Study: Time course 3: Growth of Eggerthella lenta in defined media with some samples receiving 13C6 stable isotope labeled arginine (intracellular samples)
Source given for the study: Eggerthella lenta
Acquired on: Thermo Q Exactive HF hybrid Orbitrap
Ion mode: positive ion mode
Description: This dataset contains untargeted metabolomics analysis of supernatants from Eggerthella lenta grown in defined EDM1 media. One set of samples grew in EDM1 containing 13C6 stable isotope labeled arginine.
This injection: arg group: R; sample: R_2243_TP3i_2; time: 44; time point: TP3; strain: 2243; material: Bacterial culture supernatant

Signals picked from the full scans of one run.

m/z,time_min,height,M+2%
196.1600,6.43,2.0e5,-
196.1615,6.44,2.3e5,-
88.0951,6.44,9.3e4,-
140.9967,6.44,7.0e4,-
88.0758,6.45,2.2e5,-
106.0864,6.45,2.1e5,-
60.0640,6.45,1.6e5,-
170.0271,6.45,1.4e5,-
214.0583,6.45,1.3e5,-
314.8502,6.45,9.3e4,-
277.8606,6.45,6.1e4,-
313.1436,6.45,5.9e4,-
64.0159,6.45,5.3e4,-
239.1495,6.45,4.3e4,-
70.0653,6.46,2.5e5,-
214.1190,6.46,1.0e5,-
78.0422,6.46,5.0e4,-
90.0551,6.47,4.5e5,-
73.0762,6.47,2.2e5,-
93.0739,6.47,7.8e4,-
209.1283,6.47,5.5e4,-
106.0499,6.47,3.8e4,-
228.2318,6.47,3.7e4,-
75.0936,6.48,8.1e4,-
145.1337,6.49,2.5e5,-
180.1020,6.49,2.5e5,-
343.2122,6.49,3.8e4,-
88.0758,6.50,2.3e5,-
197.1683,6.50,9.9e4,-
142.0977,6.50,3.9e4,-
74.0853,6.53,6.0e4,-
60.0446,6.53,2.4e5,-
145.1053,6.53,4.2e4,-
115.0867,6.55,4.1e5,-
97.9689,6.55,3.7e5,-
214.9774,6.55,7.8e4,-
304.8925,6.55,3.9e4,-
100.1122,6.56,2.1e5,-
146.1178,6.56,1.1e5,-
76.0758,6.56,8.2e4,-
74.0845,6.56,6.6e4,-
196.1178,6.56,5.7e4,-
214.0483,6.56,5.6e4,-
184.1812,6.56,4.2e4,-
77.0389,6.57,6.0e5,-
214.1153,6.57,1.0e5,-
118.0674,6.57,5.4e4,-
196.1868,6.57,5.2e4,-
118.0691,6.57,4.9e4,-
254.1613,6.58,4.9e5,-
214.0342,6.58,2.8e5,-
231.1303,6.58,6.1e4,-
133.9271,6.58,3.9e4,-
157.1086,6.59,2.6e5,-
160.1333,6.59,6.3e4,-
235.1448,6.59,5.9e4,-
92.0370,6.61,2.6e5,-
262.1114,6.61,4.1e4,-
215.0771,6.61,3.7e4,-
70.0652,6.62,2.7e5,-
60.0446,6.62,2.6e5,-
196.1595,6.62,1.9e5,-
713.0678,6.62,1.6e5,-
711.0709,6.62,1.2e5,-
717.0627,6.62,7.3e4,-
223.0544,6.62,3.9e4,-
90.0551,6.63,4.1e5,-
715.0650,6.63,1.1e5,-
140.9959,6.63,6.3e4,-
606.3711,6.63,3.9e4,-
360.2018,6.64,1.1e5,-
88.0951,6.65,9.3e4,-
709.0744,6.65,4.6e4,-
95.0492,6.66,1.9e5,-
195.1229,6.66,4.5e4,-
214.0306,6.67,3.1e5,-
128.1184,6.67,2.6e5,-
198.9073,6.67,4.4e4,-
214.1295,6.67,4.2e4,-
206.0668,6.67,3.7e4,-
84.9113,6.68,2.6e5,-
90.0551,6.69,3.8e5,-
70.0652,6.69,2.2e5,-
86.9087,6.69,9.8e4,-
210.1125,6.69,8.4e4,-
184.9333,6.69,8.1e4,-
196.9101,6.69,4.6e4,-
196.1798,6.70,1.8e5,-
215.1050,6.70,1.0e5,-
214.0639,6.70,9.9e4,-
198.1960,6.70,5.8e4,-
119.0855,6.70,5.4e4,-
78.0422,6.70,5.3e4,-
206.0853,6.72,1.4e5,-
214.1224,6.72,6.3e4,-
229.9066,6.72,4.4e4,-
233.1220,6.72,6.4e4,-
214.0497,6.72,5.3e4,-
191.0847,6.72,5.2e4,-
145.1085,6.74,1.4e5,-
214.0532,6.74,7.2e4,-
186.9299,6.74,4.0e4,-
64.0159,6.75,4.3e4,-
133.9269,6.75,3.7e4,-
90.0551,6.76,3.7e5,-
214.1089,6.76,2.9e5,-
196.1800,6.76,1.7e5,-
131.9299,6.76,1.2e5,-
213.2075,6.76,8.2e4,-
214.9774,6.76,7.5e4,-
197.1681,6.76,7.5e4,-
174.9533,6.76,6.3e4,-
145.9855,6.76,4.3e4,-
121.9662,6.76,4.0e4,-
196.1526,6.77,6.6e4,-
74.0926,6.77,4.0e4,-
145.1702,6.78,1.9e5,-
117.1388,6.78,1.1e5,-
158.0242,6.78,9.2e4,-
132.0810,6.78,8.2e4,-
130.0652,6.78,6.9e4,-
214.0569,6.78,6.8e4,-
214.1366,6.78,5.6e4,-
122.0812,6.78,4.5e4,-
213.9684,6.78,3.9e4,-
214.0334,6.79,2.8e5,-
265.1118,6.79,2.6e5,-
254.1612,6.79,2.2e5,-
159.0918,6.79,1.0e5,-
146.0601,6.79,9.3e4,-
171.1127,6.79,6.5e4,-
89.1074,6.79,6.1e4,-
196.1200,6.79,5.9e4,-
144.0810,6.79,5.2e4,-
213.9763,6.79,4.1e4,-
112.8958,6.80,2.8e5,-
281.0093,6.80,2.6e5,-
91.0542,6.80,6.7e4,-
131.0493,6.82,3.3e5,-
325.9597,6.82,2.5e5,-
409.9210,6.82,2.3e5,-
149.0599,6.82,2.3e5,-
107.0492,6.82,1.8e5,-
167.0833,6.82,1.6e5,-
493.8826,6.82,7.0e4,-
577.8438,6.82,6.5e4,-
121.0778,6.82,5.6e4,-
159.0267,6.82,5.2e4,-
411.9194,6.82,4.5e4,-
93.0700,6.82,4.3e4,-
327.9580,6.82,4.2e4,-
166.6898,6.82,4.0e4,-
214.0637,6.83,1.1e5,-
214.2036,6.83,4.1e4,-
380.2183,6.84,1.1e5,-
710.6546,6.84,6.4e4,-
236.1408,6.85,1.5e5,-
247.0580,6.85,1.0e5,-
626.6936,6.85,9.8e4,-
201.0887,6.85,9.4e4,-
156.0424,6.85,7.5e4,-
712.6524,6.85,4.4e4,-
118.1227,6.85,4.2e4,-
63.0114,6.85,4.0e4,-
234.1258,6.86,5.2e5,7
374.8088,6.86,1.8e5,-
79.9898,6.86,1.1e5,-
63.0104,6.86,6.4e4,-
628.6916,6.86,6.3e4,-
794.6151,6.86,6.0e4,-
126.9209,6.86,4.5e4,-
197.0689,6.86,3.9e4,-
376.8073,6.89,6.0e4,-
458.7704,6.90,2.3e5,-
542.7321,6.90,1.8e5,-
73.0761,6.90,1.8e5,-
203.2236,6.90,1.5e5,-
544.7301,6.90,1.2e5,-
77.0374,6.90,7.2e4,-
796.6143,6.90,4.8e4,-
198.1769,6.90,1.5e5,-
460.7686,6.90,1.2e5,-
214.1190,6.90,8.7e4,-
182.1654,6.90,5.7e4,-
74.1080,6.90,5.4e4,-
126.1028,6.90,4.4e4,-
294.8436,6.92,3.8e4,-
266.1519,6.93,5.8e4,-
543.8595,6.93,4.9e4,-
214.1156,6.94,1.3e5,-
291.9754,6.94,1.2e5,-
132.5296,6.94,1.2e5,-
280.8187,6.94,1.1e5,-
131.6754,6.94,1.1e5,-
210.0118,6.94,1.1e5,-
282.8160,6.94,6.4e4,-
437.9056,6.94,5.9e4,-
196.2202,6.94,5.7e4,-
459.8978,6.94,4.5e4,-
375.9370,6.94,4.3e4,-
448.7418,6.94,3.7e4,-
345.1845,6.95,3.3e5,-
439.0331,6.95,7.4e4,-
78.0423,6.95,4.0e4,-
75.0318,6.95,3.8e4,-
214.1123,6.96,1.9e5,-
214.0355,6.96,1.8e5,-
88.0758,6.97,3.1e5,-
173.1285,6.97,6.7e4,-
127.0868,6.97,6.4e4,-
213.2073,6.97,6.1e4,-
192.0404,6.97,4.4e4,-
155.1181,6.97,4.3e4,-
214.0304,6.98,3.0e5,-
120.1035,6.98,3.0e5,-
70.0653,6.98,2.8e5,-
112.8958,6.98,2.8e5,-
132.1113,6.98,2.0e5,-
269.9830,6.98,1.9e5,-
214.1507,6.98,1.7e5,-
114.8928,6.98,8.9e4,-
176.0918,6.98,8.7e4,-
150.1127,6.98,8.6e4,-
170.1290,6.98,6.8e4,-
214.9777,6.98,5.5e4,-
375.0987,6.98,4.7e4,-
213.9746,6.98,3.8e4,-
214.1089,6.99,2.6e5,-
184.1812,6.99,5.2e4,-
353.9444,6.99,4.7e4,-
111.0918,7.00,1.9e5,-
198.1769,7.00,1.6e5,-
352.8169,7.00,5.3e4,-
200.1644,7.00,4.7e4,-
98.0714,7.01,8.3e4,-
212.8524,7.01,4.3e4,-
215.1049,7.02,9.3e4,-
268.8546,7.04,8.3e4,-
77.0390,7.05,5.9e5,-
196.1615,7.05,1.4e5,-
214.0485,7.05,6.6e4,-
139.9150,7.05,6.4e4,-
138.9956,7.05,5.4e4,-
218.0912,7.05,4.7e4,-
196.1524,7.05,4.4e4,-
214.1359,7.05,3.9e4,-
196.1837,7.07,5.3e4,-
174.8960,7.07,5.0e4,-
79.9898,7.07,3.8e4,-
197.1685,7.10,5.6e4,-
139.9634,7.10,3.7e4,-
204.1235,7.11,2.2e5,-
214.1502,7.11,1.8e5,-
88.0758,7.11,1.8e5,-
113.1075,7.11,1.4e5,-
214.1191,7.11,8.9e4,-
229.1554,7.11,5.8e4,-
260.1513,7.11,4.7e4,-
214.1398,7.11,4.2e4,-
141.1025,7.11,3.9e4,-
118.0801,7.11,3.9e4,-
130.0977,7.11,3.7e4,-
207.1420,7.12,4.6e5,-
232.0271,7.12,3.4e5,-
100.1122,7.12,2.2e5,-
269.9831,7.12,1.6e5,-
181.1391,7.12,1.4e5,-
85.0761,7.12,1.3e5,-
237.0868,7.12,8.3e4,-
273.0537,7.12,7.2e4,-
156.0423,7.12,5.6e4,-
170.1176,7.12,4.0e4,-
184.1337,7.12,3.9e4,-
69.0700,7.13,3.9e5,-
254.0087,7.13,1.1e5,-
345.1847,7.13,6.7e4,-
448.2105,7.13,4.8e4,-
362.1137,7.13,4.2e4,-
92.0370,7.14,1.6e5,-
283.9984,7.14,6.0e4,-
217.0980,7.14,5.7e4,-
221.9988,7.14,4.5e4,-
263.0245,7.14,4.4e4,-
70.0653,7.15,3.9e5,-
120.1036,7.15,3.3e5,-
114.0664,7.15,1.6e5,-
214.0673,7.15,1.5e5,-
73.0762,7.15,1.4e5,-
97.0762,7.15,1.4e5,-
137.0687,7.15,1.2e5,-
221.0928,7.15,8.9e4,-
215.1051,7.15,7.4e4,-
228.1967,7.15,6.4e4,-
277.0246,7.15,4.8e4,-
121.0875,7.15,4.0e4,-
60.0446,7.16,2.0e5,-
89.1074,7.16,6.4e4,-
372.9786,7.16,5.8e4,-
231.1300,7.16,4.9e4,-
62.0603,7.18,1.6e5,-
214.1457,7.20,2.4e5,-
90.0551,7.20,2.3e5,-
159.9694,7.20,1.5e5,-
196.1560,7.20,6.3e4,-
287.8890,7.20,5.0e4,-
140.9619,7.20,3.8e4,-
77.0389,7.22,5.5e5,-
141.9588,7.22,5.2e5,-
102.1279,7.22,4.5e5,-
70.0653,7.22,2.7e5,-
198.1769,7.22,1.6e5,-
97.9689,7.22,1.1e5,-
172.9567,7.22,8.3e4,-
113.9639,7.22,7.9e4,-
198.1962,7.22,5.2e4,-
140.9959,7.22,4.8e4,-
223.9882,7.22,4.7e4,-
134.1177,7.23,8.3e4,-
131.9299,7.23,5.1e4,-
115.0870,7.24,5.6e5,-
257.1618,7.25,5.0e4,-
90.0551,7.26,2.1e5,-
74.0602,7.26,1.1e5,-
75.0999,7.27,3.6e5,-
70.0653,7.27,3.1e5,-
95.0492,7.27,1.8e5,-
60.0446,7.27,1.7e5,-
187.0581,7.28,1.2e5,-
103.9557,7.28,6.9e4,-
227.1389,7.28,4.4e4,-
146.9806,7.30,3.1e5,-
198.1770,7.30,1.4e5,-
119.0857,7.30,4.8e4,-
77.0389,7.31,5.0e5,-
196.1596,7.31,1.1e5,-
213.2072,7.31,5.7e4,-
231.1030,7.31,5.3e4,-
75.0999,7.32,3.8e5,-
153.1025,7.32,1.7e5,-
95.0492,7.32,1.7e5,-
196.1805,7.32,1.0e5,-
74.0850,7.32,3.7e4,-
90.0551,7.34,2.1e5,-
104.0530,7.35,6.4e5,4
271.9657,7.35,1.1e5,-
102.0551,7.35,1.0e5,-
249.9830,7.35,9.4e4,-
353.0291,7.35,8.8e4,-
151.0581,7.35,7.2e4,-
239.9542,7.35,4.7e4,-
87.0265,7.35,3.9e4,-
251.9842,7.35,3.8e4,-
138.0552,7.36,2.4e5,-
122.0813,7.36,1.5e5,-
194.0225,7.36,1.2e5,-
245.0047,7.36,9.3e4,-
181.1391,7.36,9.1e4,-
248.9753,7.36,5.9e4,-
123.0555,7.37,6.0e5,-
158.0241,7.37,6.6e4,-
77.0374,7.37,6.0e4,-
143.9592,7.38,4.3e4,-
214.0299,7.39,1.6e5,-
101.1074,7.39,9.3e4,-
213.2131,7.39,9.3e4,-
86.0601,7.40,2.1e5,-
90.0551,7.40,1.9e5,-
92.0370,7.40,1.4e5,-
111.0918,7.40,1.4e5,-
99.0918,7.40,4.5e4,-
70.0653,7.42,2.7e5,-
105.0700,7.42,1.1e5,-
103.0867,7.42,8.8e4,-
142.9482,7.42,4.6e4,-
88.0758,7.43,1.6e5,-
150.1278,7.43,3.7e4,-
196.1203,7.43,3.7e4,-
95.0492,7.44,1.7e5,-
184.9855,7.44,1.1e5,-
139.9881,7.45,4.5e4,-
232.1143,7.45,4.1e4,-
196.1524,7.45,4.0e4,-
72.0810,7.47,5.6e5,-
75.0999,7.47,3.2e5,-
121.9663,7.47,5.8e4,-
70.0653,7.48,2.4e5,-
100.1122,7.48,1.8e5,-
214.1445,7.48,1.6e5,-
214.0296,7.48,1.4e5,-
122.0636,7.48,8.2e4,-
216.0809,7.48,6.1e4,-
214.0533,7.48,4.7e4,-
105.0370,7.48,4.4e4,-
487.8392,7.52,6.3e4,-
470.8126,7.52,4.7e4,-
89.0710,7.52,4.3e4,-
214.0323,7.54,2.0e5,-
214.0639,7.54,1.0e5,-
196.1557,7.54,5.0e4,-
77.0389,7.55,4.6e5,-
